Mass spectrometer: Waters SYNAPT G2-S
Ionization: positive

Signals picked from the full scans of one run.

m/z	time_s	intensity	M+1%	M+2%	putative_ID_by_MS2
293.139	289	9.4e3	18	-
193.121	289	6.1e3	-	-
135.118	289	5.8e3	-	-
184.057	289	5.5e3	-	-
400.082	289	5.0e3	-	-
333.131	289	4.7e3	-	-
247.134	289	4.1e3	-	-
431.123	289	4.0e3	-	-
286.201	289	3.2e3	-	-
328.212	293	5.4e3	-	-
121.066	297	6.2e3	-	-
419.134	301	2.4e4	24	-
243.103	301	8.3e3	-	-
195.913	301	3.9e3	-	-
518.134	301	3.7e3	-	-
330.228	305	5.5e4	-	-
449.178	305	3.9e3	-	-
113.964	305	2.7e3	-	-
267.121	309	3.9e4	-	-
203.107	309	5.6e3	-	-
209.117	309	4.8e3	-	-
303.087	314	1.9e4	19	-
501.100	314	4.8e3	25	-
450.176	317	6.8e3	-	-	C22H28NO9+
195.066	317	3.1e3	-	-
286.202	325	9.3e5	14	-	C15H28NO4+
227.128	325	3.2e4	-	-
249.110	325	5.0e3	-	-
308.184	325	4.8e3	-	-
233.079	325	4.3e3	-	-
297.168	325	2.6e3	-	-
330.228	333	3.0e4	-	-
137.988	333	3.3e3	-	-
170.061	337	1.7e4	-	-
463.157	337	1.5e4	-	-
497.141	337	1.3e4	-	-
151.076	337	6.8e3	-	-
299.128	337	4.9e3	-	-	C18H19O4+
247.133	337	2.9e3	-	-
217.084	342	2.8e3	-	-
407.167	345	4.3e3	-	-
374.254	345	4.0e3	-	-
286.202	349	1.9e4	-	-
213.091	349	1.8e4	-	-	C14H13O2+
276.160	349	6.9e3	-	-
267.122	353	2.3e4	-	-
328.212	353	1.5e4	-	-
125.097	353	5.5e3	-	-
207.102	353	4.6e3	-	-
249.111	353	4.0e3	-	-
369.152	357	1.3e4	-	-
229.086	357	3.7e3	-	-
469.204	362	3.2e4	-	-
313.216	362	1.5e4	-	-
450.176	362	1.3e4	-	-
295.206	362	1.3e4	-	-
519.219	362	8.4e3	-	-
180.102	362	5.9e3	-	-
298.202	362	5.0e3	-	-
235.169	362	4.4e3	-	-
341.121	362	4.0e3	-	-
467.189	362	3.9e3	-	-
243.102	362	3.8e3	-	-
137.061	362	3.7e3	-	-
283.206	362	3.6e3	-	-
303.195	362	3.3e3	-	-
385.147	362	3.1e3	-	-
257.191	362	2.8e3	-	-
223.096	362	2.7e3	-	-
330.228	365	2.1e5	19	4
288.217	365	2.9e4	-	-
213.091	365	2.3e4	-	-	C14H13O2+
455.224	365	8.2e3	-	-
293.137	365	7.8e3	-	-
533.235	365	5.5e3	33	-
165.091	365	4.7e3	-	-
372.238	365	4.4e3	-	-
229.143	365	3.4e3	-	-
203.107	365	2.7e3	-	-
201.128	365	2.5e3	-	-
253.144	370	3.0e4	14	-
314.223	370	2.7e4	-	-
334.200	370	1.3e4	-	-
275.126	370	1.2e4	-	-
123.118	370	6.8e3	-	-
501.230	370	3.9e3	-	-
464.192	374	3.4e5	-	-	C23H30NO9+
167.086	374	2.0e5	12	-
145.066	374	9.7e4	-	-
565.262	374	5.2e4	27	-
165.071	374	4.6e4	-	-
251.128	374	3.7e4	-	-
152.063	374	3.0e4	-	-
288.160	374	2.6e4	-	-
115.055	374	2.2e4	-	-
166.077	374	1.4e4	-	-
163.076	374	1.4e4	-	-
255.211	374	1.1e4	-	-
117.071	374	1.0e4	-	-
507.258	374	9.3e3	33	-
273.111	374	8.2e3	-	-
308.187	374	8.0e3	-	-
533.272	374	7.6e3	-	-
489.249	374	6.7e3	-	-
119.086	374	5.4e3	-	-
377.197	374	4.6e3	-	-
159.118	374	4.5e3	-	-
131.086	374	4.4e3	-	-
203.071	374	4.3e3	-	-
478.172	374	4.1e3	-	-
463.158	374	3.9e3	-	-
291.119	374	3.9e3	-	-
455.190	374	3.8e3	36	-
163.055	374	3.6e3	-	-
192.081	374	3.1e3	-	-
105.071	374	2.8e3	-	-
300.218	377	3.2e5	16	-
457.205	377	6.9e4	-	-
332.186	377	9.2e3	-	-
223.170	377	8.2e3	-	-
256.170	377	6.6e3	-	-
289.217	377	6.2e3	-	-
151.113	377	5.3e3	-	-
479.186	377	3.9e3	-	-
187.149	377	3.3e3	-	-
161.097	377	2.5e3	-	-
347.222	382	1.0e5	-	-	C21H31O4+
329.212	382	5.7e4	-	-
274.144	382	2.9e4	19	-
411.162	382	2.3e4	-	-
296.126	382	1.1e4	-	-
217.033	382	7.0e3	-	-
191.107	382	6.9e3	-	-
235.132	382	6.4e3	-	-
299.201	382	5.3e3	-	-
145.102	382	5.2e3	-	-
317.212	382	4.7e3	-	-
318.211	382	4.6e3	-	-
133.102	382	4.2e3	-	-
281.137	382	3.7e3	-	-
354.228	382	3.5e3	-	-
526.268	382	3.3e3	-	-
297.169	382	3.2e3	-	-
281.173	382	3.0e3	-	-
181.087	382	2.9e3	-	-
195.139	382	2.8e3	-	-
173.096	382	2.6e3	-	-
310.202	386	1.6e6	16	-
365.121	386	9.1e4	-	-
271.206	386	2.2e4	17	-
201.055	386	2.1e4	-	-
253.196	386	2.1e4	-	-
505.241	386	1.7e4	30	-
199.022	386	1.5e4	-	-
358.259	386	1.4e4	21	-
285.183	386	1.1e4	-	-
121.102	386	1.0e4	-	-
189.090	386	9.3e3	-	-
149.097	386	9.1e3	-	-
412.285	386	8.6e3	-	-
490.265	386	8.0e3	39	-
237.111	386	7.9e3	-	-
435.200	386	4.6e3	-	-
167.107	386	4.2e3	-	-
233.117	386	3.0e3	-	-
461.179	386	2.8e3	-	-
476.192	390	8.4e3	30	-
453.210	390	6.2e3	-	-
327.143	390	5.0e3	-	-
333.243	390	4.5e3	-	-
172.977	390	3.1e3	-	-
287.201	394	1.1e5	-	-	C19H27O2+
336.217	394	8.0e4	-	-
503.225	394	5.3e4	23	-
367.136	394	4.6e4	-	-
413.178	394	2.2e4	18	-
549.267	394	1.6e4	29	12
269.190	394	1.2e4	-	-
529.262	394	6.4e3	-	-
509.273	394	6.1e3	-	-
293.136	394	5.2e3	-	-
251.180	394	4.7e3	-	-
237.148	394	3.9e3	-	-
155.086	394	3.8e3	-	-
389.120	394	3.4e3	-	-
437.179	394	2.6e3	-	-
302.233	399	2.3e5	15	-
213.092	399	1.4e5	-	-	C14H13O2+
302.175	399	6.9e4	18	-
356.244	399	1.8e4	22	-
135.118	399	1.5e4	-	-
479.210	399	1.5e4	-	-
491.189	399	1.2e4	-	-
490.207	399	6.4e3	-	-
439.194	399	5.9e3	37	-
153.069	399	4.8e3	-	-
177.092	399	4.2e3	-	-
535.249	399	4.0e3	25	-
135.081	399	3.6e3	-	-
314.176	399	3.5e3	-	-
